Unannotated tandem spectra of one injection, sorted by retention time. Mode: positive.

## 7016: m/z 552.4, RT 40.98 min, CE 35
[
(313.1, 37)
(393.9, 32)
(400.4, 39)
(440.2, 72)
(459.2, 87)
(506.6, 100)
(511.1, 14)
(516.2, 16)
(534.7, 71)
(535.3, 48)
]

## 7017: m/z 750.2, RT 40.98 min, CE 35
[
(298.1, 22)
(333.2, 23)
(407.2, 13)
(546.3, 15)
(713.8, 22)
(729.5, 47)
(731.6, 100)
(734.5, 34)
]

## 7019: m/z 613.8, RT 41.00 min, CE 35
[
(165.1, 40)
(286.2, 100)
(362.7, 24)
(387.7, 40)
(407.2, 45)
(502.8, 56)
]

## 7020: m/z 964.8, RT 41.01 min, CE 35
[
(414.8, 100)
]

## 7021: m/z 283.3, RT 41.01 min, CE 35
[
(94.9, 4)
(121.1, 4)
(133.0, 11)
(135.1, 12)
(149.1, 3)
(177.0, 6)
(191.0, 8)
(195.1, 4)
(205.2, 4)
(219.3, 4)
(225.1, 4)
(241.3, 8)
(242.0, 4)
(247.2, 16)
(265.3, 100)
(265.9, 7)
(268.2, 5)
(283.3, 5)
]

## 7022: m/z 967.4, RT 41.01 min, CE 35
[
(326.2, 73)
(725.1, 48)
(939.9, 100)
(949.7, 45)
]

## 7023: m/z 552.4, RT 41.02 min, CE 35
[
(255.1, 100)
(301.1, 58)
(440.2, 33)
(534.2, 38)
(535.6, 79)
]

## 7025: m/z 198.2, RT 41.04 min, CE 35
[
(69.0, 36)
(83.0, 84)
(86.0, 32)
(92.9, 41)
(95.0, 37)
(97.0, 100)
(99.8, 54)
(107.0, 54)
(111.0, 63)
(114.1, 64)
(121.1, 93)
(125.0, 79)
(128.2, 33)
(157.0, 44)
(170.3, 28)
(176.9, 33)
(180.1, 96)
(181.1, 59)
]

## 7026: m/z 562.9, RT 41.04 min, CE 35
[
(368.3, 5)
(422.7, 16)
(498.3, 100)
(516.1, 16)
(519.4, 17)
(527.0, 46)
(544.8, 8)
(554.2, 47)
]

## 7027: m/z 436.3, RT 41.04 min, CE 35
[
(256.8, 2)
(260.4, 2)
(279.1, 6)
(355.1, 12)
(373.3, 5)
(379.3, 7)
(391.1, 100)
(396.0, 6)
(414.2, 1)
(428.0, 3)
]

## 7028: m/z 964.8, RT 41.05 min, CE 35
[
(336.7, 52)
(947.0, 100)
]

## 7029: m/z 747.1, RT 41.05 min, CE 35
[
(670.1, 100)
(700.5, 60)
(701.5, 23)
(714.1, 21)
(726.9, 50)
(738.3, 54)
]

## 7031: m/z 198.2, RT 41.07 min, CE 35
[
(67.1, 26)
(68.9, 19)
(72.3, 27)
(83.0, 100)
(92.9, 23)
(95.7, 27)
(96.9, 27)
(100.1, 33)
(107.2, 35)
(108.8, 34)
(111.2, 42)
(114.2, 25)
(121.0, 47)
(127.9, 35)
(140.0, 29)
(156.9, 46)
(163.2, 29)
(179.9, 57)
]

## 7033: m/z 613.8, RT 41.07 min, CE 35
[
(316.2, 37)
(420.2, 58)
(440.9, 100)
(445.0, 41)
(522.9, 17)
(558.2, 62)
(559.3, 64)
(591.9, 39)
]

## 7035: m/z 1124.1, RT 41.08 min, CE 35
[
(992.0, 100)
]

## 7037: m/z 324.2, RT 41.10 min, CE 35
[
(212.1, 4)
(268.2, 100)
]

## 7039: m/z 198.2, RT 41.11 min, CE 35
[
(69.0, 37)
(82.9, 100)
(86.0, 8)
(90.5, 28)
(93.0, 22)
(94.9, 28)
(96.9, 28)
(107.1, 14)
(110.8, 15)
(114.0, 49)
(119.1, 26)
(121.2, 71)
(127.9, 9)
(134.9, 11)
(142.1, 30)
(156.1, 26)
(156.9, 35)
(180.1, 57)
]

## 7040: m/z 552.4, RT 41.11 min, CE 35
[
(243.5, 18)
(348.2, 22)
(361.2, 71)
(499.2, 48)
(506.4, 33)
(507.4, 40)
(514.0, 72)
(533.9, 89)
(535.2, 20)
(542.9, 100)
]

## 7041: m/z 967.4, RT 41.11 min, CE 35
[
(589.7, 100)
(644.5, 60)
]

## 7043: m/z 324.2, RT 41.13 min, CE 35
[
(212.1, 2)
(268.1, 100)
]

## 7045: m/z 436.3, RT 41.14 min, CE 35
[
(257.2, 1)
(279.3, 3)
(391.0, 100)
(392.2, 5)
(399.9, 4)
(400.9, 7)
]

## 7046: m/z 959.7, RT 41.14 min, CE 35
[
(941.5, 83)
(948.0, 100)
]

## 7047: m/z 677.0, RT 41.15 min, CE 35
[
(321.4, 67)
(333.6, 39)
(634.8, 100)
]

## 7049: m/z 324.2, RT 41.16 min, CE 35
[
(212.1, 4)
(268.2, 100)
]

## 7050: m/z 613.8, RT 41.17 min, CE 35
[
(547.1, 41)
(563.6, 58)
(566.5, 100)
]

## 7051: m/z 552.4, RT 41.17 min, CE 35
[
(196.8, 18)
(354.8, 17)
(506.5, 56)
(515.8, 24)
(523.1, 74)
(524.0, 25)
(533.7, 16)
(534.8, 80)
(543.4, 56)
(552.7, 100)
]

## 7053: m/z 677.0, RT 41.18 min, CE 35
[
(597.4, 100)
(659.2, 64)
(666.8, 25)
]

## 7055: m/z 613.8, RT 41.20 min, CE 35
[
(265.1, 53)
(333.1, 21)
(471.2, 16)
(519.8, 34)
(527.6, 61)
(554.8, 59)
(558.0, 15)
(559.8, 22)
(586.7, 26)
(594.2, 22)
(595.0, 35)
(596.5, 66)
(599.9, 100)
(613.9, 16)
]

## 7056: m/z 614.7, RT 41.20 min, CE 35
[
(323.4, 17)
(442.4, 11)
(523.3, 13)
(535.6, 6)
(558.7, 10)
(561.4, 21)
(568.1, 26)
(577.9, 30)
(583.8, 24)
(595.8, 28)
(596.4, 100)
]

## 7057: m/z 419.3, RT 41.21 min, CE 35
[
(140.8, 60)
(148.8, 71)
(167.1, 28)
(274.7, 36)
(284.8, 25)
(293.1, 54)
(309.3, 38)
(348.0, 45)
(356.0, 29)
(357.0, 75)
(377.9, 75)
(378.6, 85)
(391.2, 100)
(396.3, 19)
(397.2, 25)
]

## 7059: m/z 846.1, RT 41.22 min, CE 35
[
(815.9, 100)
(827.7, 85)
]

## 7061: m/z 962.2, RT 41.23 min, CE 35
[
(345.2, 18)
(440.3, 12)
(833.9, 100)
(889.4, 60)
(894.4, 29)
(944.7, 81)
(962.5, 62)
]

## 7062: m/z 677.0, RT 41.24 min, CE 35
[
(301.4, 58)
(523.4, 39)
(592.2, 55)
(620.7, 58)
(658.8, 100)
(667.0, 38)
]

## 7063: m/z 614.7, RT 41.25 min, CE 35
[
(507.9, 30)
(515.9, 17)
(535.4, 65)
(543.2, 16)
(569.0, 25)
(596.9, 46)
(608.0, 100)
]

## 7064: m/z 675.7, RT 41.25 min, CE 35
[
(432.9, 100)
]

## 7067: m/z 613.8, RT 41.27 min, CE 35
[
(301.4, 44)
(420.0, 30)
(515.2, 55)
(526.2, 47)
(554.5, 28)
(578.0, 49)
(581.9, 80)
(596.0, 45)
(598.4, 24)
(603.9, 91)
(614.1, 100)
]

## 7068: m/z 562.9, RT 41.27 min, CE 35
[
(284.0, 100)
(345.2, 47)
(504.0, 10)
(505.3, 27)
(517.2, 15)
(520.7, 19)
(560.2, 31)
]

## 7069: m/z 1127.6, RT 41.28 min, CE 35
[
(363.1, 100)
(531.6, 35)
(689.8, 57)
(1015.1, 94)
]

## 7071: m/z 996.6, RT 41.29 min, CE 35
[
(691.6, 26)
(910.4, 100)
(950.9, 60)
(969.1, 76)
(982.2, 90)
]

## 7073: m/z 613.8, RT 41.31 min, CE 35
[
(177.4, 17)
(221.2, 10)
(325.3, 17)
(389.0, 21)
(415.4, 10)
(448.8, 31)
(484.5, 100)
(517.2, 43)
(519.2, 20)
(528.6, 35)
(561.0, 34)
(567.3, 60)
(568.0, 42)
(577.1, 20)
(583.2, 20)
(595.8, 20)
]

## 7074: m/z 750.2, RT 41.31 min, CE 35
[
(502.4, 57)
(554.4, 79)
(652.5, 100)
(723.1, 55)
(732.5, 44)
]

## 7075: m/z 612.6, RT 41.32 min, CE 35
[
(284.7, 33)
(292.9, 31)
(500.3, 47)
(501.2, 33)
(502.8, 37)
(513.2, 58)
(517.0, 42)
(518.6, 56)
(576.2, 100)
(581.2, 19)
(583.1, 84)
(594.0, 68)
(595.0, 44)
]

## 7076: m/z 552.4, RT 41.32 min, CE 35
[
(197.2, 27)
(507.9, 60)
(516.0, 100)
(533.5, 57)
(535.0, 36)
]

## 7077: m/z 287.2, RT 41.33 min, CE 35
[
(135.0, 7)
(149.0, 7)
(159.2, 12)
(162.9, 7)
(165.3, 31)
(188.8, 16)
(199.0, 29)
(222.9, 22)
(226.1, 18)
(229.1, 8)
(241.1, 13)
(242.2, 42)
(245.9, 44)
(258.8, 12)
(269.2, 100)
]

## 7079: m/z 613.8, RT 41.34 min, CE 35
[
(160.4, 28)
(221.4, 59)
(246.9, 19)
(301.0, 17)
(397.4, 7)
(454.9, 25)
(471.0, 30)
(534.2, 15)
(542.5, 66)
(570.8, 40)
(572.6, 58)
(586.6, 75)
(595.1, 85)
(596.2, 42)
(597.2, 15)
(603.5, 44)
(605.5, 29)
(613.9, 100)
]

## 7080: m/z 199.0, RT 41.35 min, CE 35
[
(83.0, 28)
(92.9, 5)
(95.7, 7)
(99.9, 11)
(107.0, 7)
(111.1, 27)
(113.0, 8)
(115.0, 16)
(121.1, 10)
(127.1, 5)
(128.2, 9)
(139.3, 9)
(141.0, 7)
(142.2, 5)
(152.8, 9)
(158.0, 58)
(163.3, 25)
(181.2, 100)
]

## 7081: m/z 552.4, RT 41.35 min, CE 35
[
(203.1, 39)
(279.2, 43)
(369.4, 100)
(467.8, 17)
(481.0, 90)
(490.9, 44)
(493.3, 14)
(510.8, 64)
(512.0, 33)
(522.6, 20)
]

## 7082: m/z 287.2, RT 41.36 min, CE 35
[
(126.0, 21)
(139.2, 5)
(148.9, 4)
(160.9, 15)
(173.3, 14)
(175.0, 29)
(184.9, 10)
(186.6, 8)
(199.1, 32)
(200.1, 3)
(223.0, 6)
(225.0, 23)
(241.1, 39)
(246.2, 29)
(258.2, 8)
(269.2, 100)
]

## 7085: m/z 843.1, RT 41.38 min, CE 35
[
(529.1, 100)
(605.6, 98)
(755.5, 75)
(785.5, 95)
(787.5, 40)
(824.5, 80)
]

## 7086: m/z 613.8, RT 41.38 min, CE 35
[
(222.5, 18)
(451.5, 100)
(517.4, 14)
]

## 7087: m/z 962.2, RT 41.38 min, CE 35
[
(869.7, 27)
(916.3, 100)
(943.3, 97)
(944.4, 28)
]

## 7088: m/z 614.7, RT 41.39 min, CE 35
[
(346.3, 100)
(379.4, 34)
(416.0, 30)
(570.4, 56)
]

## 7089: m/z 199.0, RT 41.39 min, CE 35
[
(57.9, 11)
(69.0, 10)
(80.1, 10)
(83.1, 15)
(93.1, 14)
(94.9, 15)
(97.8, 21)
(121.1, 15)
(122.0, 20)
(130.8, 9)
(135.2, 15)
(139.1, 10)
(155.2, 11)
(158.0, 100)
(163.2, 11)
(170.6, 12)
(180.8, 43)
(182.1, 16)
]

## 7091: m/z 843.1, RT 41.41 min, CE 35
[
(336.2, 36)
(753.2, 29)
(756.1, 100)
(804.4, 15)
]

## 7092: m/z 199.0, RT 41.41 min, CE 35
[
(69.0, 7)
(70.1, 7)
(70.9, 19)
(72.0, 15)
(97.0, 39)
(97.9, 33)
(100.0, 31)
(102.8, 10)
(108.0, 15)
(110.0, 14)
(110.9, 11)
(121.4, 7)
(135.9, 19)
(138.5, 15)
(152.9, 11)
(158.0, 100)
(178.1, 8)
(181.1, 66)
]

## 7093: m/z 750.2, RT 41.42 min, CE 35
[
(467.9, 100)
(591.0, 63)
(708.0, 28)
]

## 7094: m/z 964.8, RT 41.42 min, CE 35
[
(712.0, 39)
(863.4, 25)
(906.8, 100)
]

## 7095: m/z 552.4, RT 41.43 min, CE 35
[
(196.9, 11)
(402.3, 45)
(427.0, 15)
(455.9, 5)
(459.1, 6)
(506.0, 15)
(516.3, 7)
(520.3, 31)
(528.5, 9)
(534.7, 100)
(535.3, 22)
]

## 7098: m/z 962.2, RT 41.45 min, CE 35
[
(873.9, 100)
(917.5, 41)
]

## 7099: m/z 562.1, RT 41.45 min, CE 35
[
(302.0, 57)
(495.8, 98)
(535.2, 62)
(545.0, 100)
]

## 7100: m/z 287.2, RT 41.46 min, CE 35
[
(98.6, 24)
(109.1, 42)
(169.1, 18)
(185.2, 46)
(189.1, 7)
(199.1, 25)
(241.2, 21)
(242.4, 100)
(246.2, 24)
(260.8, 52)
(269.1, 91)
(270.2, 10)
]

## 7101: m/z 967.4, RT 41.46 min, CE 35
[
(794.8, 100)
(931.4, 48)
(949.0, 48)
]

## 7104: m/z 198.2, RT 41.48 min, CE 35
[
(68.9, 20)
(80.9, 24)
(82.2, 15)
(82.9, 64)
(93.0, 35)
(94.8, 27)
(97.0, 100)
(100.1, 36)
(107.0, 43)
(109.0, 26)
(110.0, 25)
(110.8, 25)
(114.0, 18)
(121.1, 52)
(125.0, 23)
(135.1, 17)
(156.7, 40)
(180.0, 30)
]

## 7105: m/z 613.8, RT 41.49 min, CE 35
[
(233.1, 32)
(259.3, 31)
(314.1, 21)
(412.2, 16)
(457.1, 17)
(491.6, 66)
(514.8, 27)
(556.1, 31)
(575.3, 34)
(595.4, 100)
(596.1, 15)
]

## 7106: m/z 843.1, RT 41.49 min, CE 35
[
(421.5, 51)
(776.5, 100)
(784.9, 35)
(796.6, 51)
(826.0, 40)
]

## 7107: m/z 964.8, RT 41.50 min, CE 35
[
(346.8, 29)
(773.2, 100)
(935.6, 84)
]

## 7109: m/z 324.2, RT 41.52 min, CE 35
[
(212.1, 6)
(268.1, 100)
]

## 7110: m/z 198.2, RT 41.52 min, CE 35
[
(69.0, 41)
(70.8, 17)
(79.1, 18)
(81.0, 32)
(82.9, 100)
(93.0, 64)
(95.1, 52)
(97.0, 88)
(100.1, 28)
(107.0, 55)
(111.0, 29)
(113.9, 23)
(121.1, 81)
(125.1, 32)
(128.0, 33)
(156.8, 51)
(174.6, 19)
(180.1, 33)
]

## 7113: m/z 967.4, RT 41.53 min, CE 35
[
(753.2, 100)
]

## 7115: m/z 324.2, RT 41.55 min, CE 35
[
(212.1, 3)
(268.2, 100)
]

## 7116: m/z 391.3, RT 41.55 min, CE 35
[
(149.9, 25)
(167.0, 33)
(176.1, 44)
(247.1, 58)
(279.8, 100)
]

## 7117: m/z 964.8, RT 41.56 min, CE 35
[
(392.0, 100)
(502.7, 23)
]

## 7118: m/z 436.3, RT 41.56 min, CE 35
[
(149.2, 6)
(228.1, 1)
(249.2, 1)
(255.0, 4)
(337.0, 3)
(351.0, 1)
(391.1, 100)
(391.7, 2)
(394.8, 9)
(415.3, 1)
(417.2, 1)
(417.8, 3)
]

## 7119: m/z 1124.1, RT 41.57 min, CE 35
[
(427.8, 100)
]

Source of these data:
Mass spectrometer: LTQ-FT (Thermo Fisher Scientific)
Sample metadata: blank or medium control
Project: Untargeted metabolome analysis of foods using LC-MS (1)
